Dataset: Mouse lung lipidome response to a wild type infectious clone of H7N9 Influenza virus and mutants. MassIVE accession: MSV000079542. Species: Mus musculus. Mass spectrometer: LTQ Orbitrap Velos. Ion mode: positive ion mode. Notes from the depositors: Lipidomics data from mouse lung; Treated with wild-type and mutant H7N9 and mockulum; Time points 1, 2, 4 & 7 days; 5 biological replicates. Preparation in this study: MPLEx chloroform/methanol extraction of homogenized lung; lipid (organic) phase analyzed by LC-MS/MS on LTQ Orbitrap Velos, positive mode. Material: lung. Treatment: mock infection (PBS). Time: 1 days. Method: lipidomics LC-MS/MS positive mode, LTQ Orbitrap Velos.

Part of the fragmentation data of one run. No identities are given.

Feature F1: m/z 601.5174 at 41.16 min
strong (>30%): 313.209 345.233
medium (5-30%): 265.249 583.462 289.225 239.189 271.258 319.335 527.602 163.065 314.236 263.225 203.204 175.090 327.357 159.127 261.274 341.315 189.211 135.121 201.167 361.345

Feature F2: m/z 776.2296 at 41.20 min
strong (>30%): 184.002 591.562 741.343 758.637 503.179 717.584 445.057 429.136 355.059 519.232
medium (5-30%): 740.736 371.076 280.987 635.637 757.750 716.510 713.658 390.277 593.578 297.109 392.348 387.242

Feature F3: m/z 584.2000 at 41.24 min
strong (>30%): 535.155
medium (5-30%): 237.017 239.022 238.002 534.298
weak (<5%): 373.056 535.844 313.082 311.155 371.104 372.074

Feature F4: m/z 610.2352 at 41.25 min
strong (>30%): 355.068 184.072
medium (5-30%): 285.008 221.083 299.060 149.044 239.094 281.050 104.107 400.983 415.035 418.993 185.076
weak (<5%): 167.054 344.974 266.998 425.327 105.110 225.041 591.449 549.326 268.978

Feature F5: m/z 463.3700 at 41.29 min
strong (>30%): 446.205 351.195 305.191 445.450 290.173 291.143 141.068 304.228 142.097 323.237 99.109 308.206 309.200 156.124
medium (5-30%): 333.147 155.119 289.023 322.344 307.249 303.311 295.209 182.998

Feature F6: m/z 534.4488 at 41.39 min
strong (>30%): 516.397 489.291 517.355
medium (5-30%): 237.020 471.356 312.135 453.287 499.270 506.329 476.318 460.546 488.456 423.284 404.452 238.113 456.654 450.318 518.089 240.280 446.440 341.044 504.481

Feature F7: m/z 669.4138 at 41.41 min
strong (>30%): 651.573 613.416 571.620 624.497 564.226 611.469 484.431 609.445 605.766
medium (5-30%): 623.470 432.172 430.982 632.393 606.599 650.657 383.197 588.587 563.240 549.567 652.520 405.373 633.385

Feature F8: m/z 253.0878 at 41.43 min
strong (>30%): 235.193 210.936 195.046
medium (5-30%): 217.202 197.086 169.110 192.996 207.169 225.218 165.213 177.194 174.960 100.054
weak (<5%): 151.160 208.172 141.083 115.048 199.093 236.238 179.231 139.082 181.231

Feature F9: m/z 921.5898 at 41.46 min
strong (>30%): 661.574 903.821 836.696 861.682 834.677 670.458 874.701 625.483 828.842
medium (5-30%): 823.984 653.258 689.572 623.716 873.863 639.713 723.714 773.656 615.543 845.681 283.090 885.744 568.505

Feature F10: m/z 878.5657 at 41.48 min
strong (>30%): 183.984 791.605
medium (5-30%): 634.677 693.606 793.592 860.618 568.426 550.462
weak (<5%): 819.712 820.673 833.728 861.831 671.546 386.348 842.751 657.663 385.375 722.419 593.184 748.806 832.898 607.776

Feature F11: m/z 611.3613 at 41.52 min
strong (>30%): 500.241
medium (5-30%): 499.238 556.303 444.178 443.175
weak (<5%): 357.066 555.301 355.068 356.069

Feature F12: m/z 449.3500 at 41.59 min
strong (>30%): 290.176 291.138 141.052 142.086 289.184
medium (5-30%): 431.251 309.184 308.177 99.100 85.085 148.941 100.111 143.104 150.035 86.058 404.233 151.051 307.203
weak (<5%): 433.132 313.217 389.292 386.187

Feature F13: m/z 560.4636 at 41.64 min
strong (>30%): 461.331 542.473
medium (5-30%): 543.481 497.473 515.411 500.121 430.432
weak (<5%): 429.163 502.540 525.583 451.253 387.413 486.560 403.394 281.244 511.503 503.713 290.231 229.128 420.222 344.104 443.399

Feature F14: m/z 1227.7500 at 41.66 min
strong (>30%): 1142.684 1167.886 1211.002 892.538 785.758 1164.812 1166.147 1183.636 942.368 695.652 1053.791 971.002 787.357 619.730
medium (5-30%): 857.470 594.472 743.342 1169.962 661.263 1108.020 845.915 939.382

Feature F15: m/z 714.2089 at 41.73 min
strong (>30%): 577.658 578.595 375.224 371.196 355.046 393.269 211.040 265.280
medium (5-30%): 303.370 449.335 154.910 419.236 615.489 669.402 401.322 475.334 696.519 695.504 321.343 457.453 655.652 247.293

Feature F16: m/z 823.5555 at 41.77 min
strong (>30%): 184.072 305.979
medium (5-30%): 222.013 104.107 646.448 185.076 640.603 120.965 628.522
weak (<5%): 206.056 148.193 438.900 154.194 523.342 509.065 526.429 99.065 228.887 504.084 360.958 155.084

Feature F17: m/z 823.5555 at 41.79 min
strong (>30%): 805.571 628.728 305.898 638.577 806.611 183.962 764.633
medium (5-30%): 765.642 787.371 736.571 221.964 652.662 550.554 651.566 788.542 791.764 780.874 683.628 767.699 705.712 479.407 769.545

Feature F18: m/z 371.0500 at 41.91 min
strong (>30%): 329.028 355.088 259.134 353.034
medium (5-30%): 195.012 241.199 129.025 147.049 311.000 295.104 325.319 326.277
weak (<5%): 268.263 269.027 354.093 313.067 307.304 203.175 287.095 329.910 259.757 267.215

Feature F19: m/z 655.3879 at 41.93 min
strong (>30%): 637.384 195.042 638.445 592.572
medium (5-30%): 353.299 574.562 339.193 470.486 579.288 599.228 609.470 341.220 327.321 597.358 403.291 610.672 557.568 315.058 456.375 619.551 595.522 465.330

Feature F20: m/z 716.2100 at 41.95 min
strong (>30%): 184.042 657.475 698.593 697.893 353.267
medium (5-30%): 699.600 373.164 371.107 357.055 579.581 656.844 628.682 356.050 629.512 618.612 355.086 575.447 522.348 533.685 658.434 375.119 509.387

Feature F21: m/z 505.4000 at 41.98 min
strong (>30%): 460.357 487.439 488.507
medium (5-30%): 417.118 445.242 496.737 459.359 447.228 283.098 486.728 461.516 375.280 471.081 416.045 282.112 389.165 431.321 311.222 127.098 233.195 280.994
weak (<5%): 377.391

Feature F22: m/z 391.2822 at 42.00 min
strong (>30%): 279.118 148.986 113.105
medium (5-30%): 261.003 166.986 373.323
weak (<5%): 265.220 233.094 333.215 346.241 251.108 328.254 331.296 374.214 327.298

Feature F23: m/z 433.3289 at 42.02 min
strong (>30%): 275.061 289.048 141.051 127.007 322.901 320.907
medium (5-30%): 293.221 307.145 148.953 99.068 415.352 416.395
weak (<5%): 318.981 414.664 210.972 345.088 208.933 269.034 425.069 166.983 370.256 375.238

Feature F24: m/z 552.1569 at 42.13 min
strong (>30%): 237.053
medium (5-30%): 503.145 535.183 534.471 533.513 239.210 507.489
weak (<5%): 237.985 489.532 502.451 506.427 221.071 495.415 454.477 516.536 494.438 517.535 240.212

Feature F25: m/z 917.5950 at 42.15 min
strong (>30%): 799.627 470.414 219.140 899.677 564.460
medium (5-30%): 471.371 629.720 524.352 686.414 612.773 743.550 832.704 469.509 362.194 857.818 830.773 742.490 732.685 632.378 611.528 772.722 885.675

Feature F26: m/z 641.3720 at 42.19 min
strong (>30%): 195.081 517.549 623.738
medium (5-30%): 456.369 581.478 623.017 583.458 577.430 624.581 585.253 559.283 560.490 606.439 483.385 518.457 596.456 319.224 578.461 470.523 584.474 595.469 447.366

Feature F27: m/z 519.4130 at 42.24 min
strong (>30%): 501.491 474.379 461.282
medium (5-30%): 393.216 387.418 503.244 500.593 392.363 473.383 459.248 415.141 445.357 443.443 437.351 281.167 265.221 391.322 326.038 401.161 410.438 195.121 431.403

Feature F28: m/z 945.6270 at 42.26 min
strong (>30%): 624.485 362.316
medium (5-30%): 279.109 219.196 261.142 564.481 799.632 725.629 580.413 826.590 579.441 927.860 770.577 742.259 787.587 686.501
weak (<5%): 743.627 783.655 798.517 887.658 334.283 845.676

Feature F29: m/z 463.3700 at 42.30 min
strong (>30%): 446.140 290.128 291.117 141.081 304.265 305.132 445.296 155.099 142.067 156.161 99.093 351.173 289.199 323.165
medium (5-30%): 309.169 463.375 303.169 308.219 100.094 157.199 295.058 143.139

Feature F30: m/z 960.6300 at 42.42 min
strong (>30%): 942.645 900.492 601.539 902.613 924.645 943.619 655.708 839.417 844.257 653.682 726.633 877.574 928.535 875.458
medium (5-30%): 899.568 918.724 746.635 792.556 798.425 633.577 916.797 841.132

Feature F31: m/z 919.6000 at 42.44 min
strong (>30%): 901.667 637.657 832.578 857.832 613.331 831.596 861.750 765.660 605.710 881.547 756.746 539.405 607.618 599.863 798.665 524.870 659.717 783.554 875.699 654.759 530.535 845.737

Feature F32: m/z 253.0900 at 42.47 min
strong (>30%): 210.997 235.185 195.016
medium (5-30%): 217.220 207.260 193.013 197.195 169.053 236.163 195.817 141.094 179.224
weak (<5%): 225.134 209.009 154.978 100.116 151.089 123.062 137.158 107.063 215.264 193.936

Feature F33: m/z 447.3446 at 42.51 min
strong (>30%): 289.112 141.082
medium (5-30%): 307.177 85.090 99.076 148.955
weak (<5%): 431.195 289.962

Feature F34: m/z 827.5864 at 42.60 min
strong (>30%): 102.055
medium (5-30%): 184.072 243.994 794.467 279.267 767.479 644.467 795.465 305.979
weak (<5%): 284.026 146.981 95.085 324.289 725.446 119.085 769.482 198.973 121.101 643.464 107.085 399.225 135.116

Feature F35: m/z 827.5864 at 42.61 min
strong (>30%): 583.566
medium (5-30%): 542.332 782.588 324.284 361.293 767.540 768.543 496.332 809.529
weak (<5%): 441.383 642.547 269.203 584.513 769.635 287.220 764.687 541.429 794.627 781.221

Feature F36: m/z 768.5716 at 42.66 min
strong (>30%): 551.501 198.973
medium (5-30%): 313.272 239.236 184.073 216.984 511.238 489.256 199.977
weak (<5%): 95.085 490.259 109.101 512.242 694.444 301.210 437.202 123.116 176.992 750.469 97.101 438.206 302.213

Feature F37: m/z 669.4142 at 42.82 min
strong (>30%): 611.439 564.181 571.643 651.655 624.529 432.157 474.158 545.456 606.476
medium (5-30%): 650.687 544.547 609.485 623.505 613.365 484.451 195.039 563.261 431.099 464.468 549.716 363.286 358.053

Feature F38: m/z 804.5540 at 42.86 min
strong (>30%): 183.996 221.958 703.573
medium (5-30%): 619.617 605.560 564.366 583.635 786.631
weak (<5%): 745.640 463.346 785.938 476.423 717.620 518.370 503.257 740.972 281.212 568.501 494.465 787.691 371.115 550.468

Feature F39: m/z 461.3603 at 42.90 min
strong (>30%): 289.169 303.107 141.088 155.094 99.068 307.199 321.228
medium (5-30%): 149.034 113.078
weak (<5%): 167.110 443.228 97.123 155.857 308.345 290.219

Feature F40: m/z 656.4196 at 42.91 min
strong (>30%): 499.237 555.299
medium (5-30%): 611.361
weak (<5%): 443.174

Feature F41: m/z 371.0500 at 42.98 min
strong (>30%): 328.997 259.164
medium (5-30%): 353.132 194.990 355.026 295.038 128.995 241.194 311.128 147.011
weak (<5%): 268.284 269.050 328.080 203.120 325.278 329.770 237.180 161.089 111.147 313.131 267.121 253.024

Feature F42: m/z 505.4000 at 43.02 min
strong (>30%): 460.350 487.426 282.968 281.011 417.076 488.425
medium (5-30%): 469.478 445.382 281.965 459.354 442.366 342.194 463.230 195.025 433.321 446.757 342.951 373.025 497.015 124.126 177.155 135.027

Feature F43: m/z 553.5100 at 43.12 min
strong (>30%): 239.199 240.196
medium (5-30%): 241.181 123.143 221.219 137.084 535.640 138.142 151.111 222.192 125.085
weak (<5%): 124.144 165.140 508.541 152.184 166.202 297.353 223.219 314.392

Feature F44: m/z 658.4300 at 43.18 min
strong (>30%): 501.244 500.240
medium (5-30%): 557.305 445.181 444.177 499.238 556.302
weak (<5%): 443.172 613.362 100.111 388.115 389.115

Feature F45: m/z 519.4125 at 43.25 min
strong (>30%): 501.457 474.450
medium (5-30%): 502.707 500.464 281.081 473.406 445.453 193.102 461.392 319.386 483.461 415.161 456.379 297.340 151.058 389.306 179.161
weak (<5%): 211.181 475.364 430.480 459.731 476.483

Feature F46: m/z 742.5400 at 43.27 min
strong (>30%): 683.419 724.526 601.491 184.040 697.591
medium (5-30%): 679.553 644.544 725.543 696.409 668.841 684.461 707.612 661.492 557.381 379.363 351.351 698.627 649.632 353.179 699.872 406.360 468.427

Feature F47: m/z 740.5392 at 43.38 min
strong (>30%): 695.583
medium (5-30%): 722.573 599.575 639.463 723.527 647.552 681.465 377.284 728.816 568.542 364.355
weak (<5%): 696.953 533.527 381.385 704.784 589.707 623.280 610.572 640.724 684.286 509.514 603.454

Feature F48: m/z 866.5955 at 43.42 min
strong (>30%): 681.668 726.629 609.563 258.076
medium (5-30%): 848.861 834.545 655.169 765.601 803.238 808.692 593.623 806.520 516.358 653.305 779.640 781.568 696.092 565.252 821.811 657.580 621.599 551.566

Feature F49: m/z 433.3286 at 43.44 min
strong (>30%): 275.081 289.050 127.142 141.079 320.924 293.127 85.084 307.237
medium (5-30%): 322.959 148.976 415.419 318.997 269.012
weak (<5%): 388.319 414.717 370.282 345.195 321.883 210.997 416.263 279.323 323.991

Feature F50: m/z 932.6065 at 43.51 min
strong (>30%): 286.989
medium (5-30%): 287.993
weak (<5%): 304.999 268.978 432.667 485.200 681.844 291.325 204.781 703.892 302.124 320.295 305.744 726.215 100.087 319.721 905.716 889.423 393.451 455.490 178.835 400.673

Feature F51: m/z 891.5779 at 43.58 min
strong (>30%): 873.658 706.652 799.448 640.479 219.095 844.691 564.413 628.707 859.843
medium (5-30%): 874.706 603.702 804.642 809.559 630.409 831.704 855.665 872.718 832.994 833.698 577.548 633.584 704.303

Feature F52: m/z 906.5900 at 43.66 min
strong (>30%): 601.530 429.123 889.831 888.738 633.661 906.586 355.102 721.606 286.981 591.552 848.789
medium (5-30%): 619.605 871.881 600.598 593.649 819.688 846.465 825.769 615.593 283.012 607.531 646.610

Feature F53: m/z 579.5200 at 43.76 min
strong (>30%): 266.174 265.182 240.229 239.252 267.205
medium (5-30%): 322.249 248.163 323.341 505.595 561.497 135.007 241.235 247.264 321.308 137.070 504.492 151.029 123.095 249.269 136.082 523.581 221.190

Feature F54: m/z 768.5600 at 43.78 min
strong (>30%): 551.500
medium (5-30%): 184.072 313.272
weak (<5%): 239.236 198.973 95.085 123.116 627.523

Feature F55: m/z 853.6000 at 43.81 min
strong (>30%): 609.538
medium (5-30%): 808.559 542.263 350.253 324.250 568.307 853.604 387.222 361.234
weak (<5%): 793.584 835.487 522.341 496.353 441.290 269.248 467.339 805.546 610.563 790.498 591.701

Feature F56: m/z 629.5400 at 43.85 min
strong (>30%): 342.287 343.300 341.288
medium (5-30%): 270.152
weak (<5%): 269.210 611.494 271.247 344.326 396.409 204.187 340.265 203.125 345.277 566.502 397.370 201.177 185.176 395.240 288.246 159.063

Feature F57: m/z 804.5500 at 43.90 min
strong (>30%): 184.001
medium (5-30%): 619.625 786.736 560.596
weak (<5%): 518.422 444.302 605.598 759.557 503.146 519.325 559.680 787.651 785.637 741.767 324.352 550.462 745.624 355.119 476.432 741.162 494.385 445.329

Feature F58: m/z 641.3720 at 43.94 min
strong (>30%): 194.949 623.552
medium (5-30%): 578.581 583.489 577.619 622.553 596.565 456.453 355.403 624.460 595.528 504.141 582.614 550.583 581.352
weak (<5%): 483.351 585.429 559.467 507.380 354.379 253.165 529.386

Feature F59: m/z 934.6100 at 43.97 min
strong (>30%): 629.600 628.647
medium (5-30%): 674.627 627.647 916.737 794.699 636.552 630.304 286.943
weak (<5%): 692.595 604.527 889.616 793.675 535.793 569.524 560.521 652.823 626.271 652.132 804.618 916.078 788.680

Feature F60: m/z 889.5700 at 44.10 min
strong (>30%): 629.616 628.723
medium (5-30%): 627.562 871.720 704.799 343.378 829.510
weak (<5%): 342.422 831.774 813.533 271.268 345.350 269.256 344.372 583.656 826.866 854.793 526.106 735.656 417.237 705.642 585.535
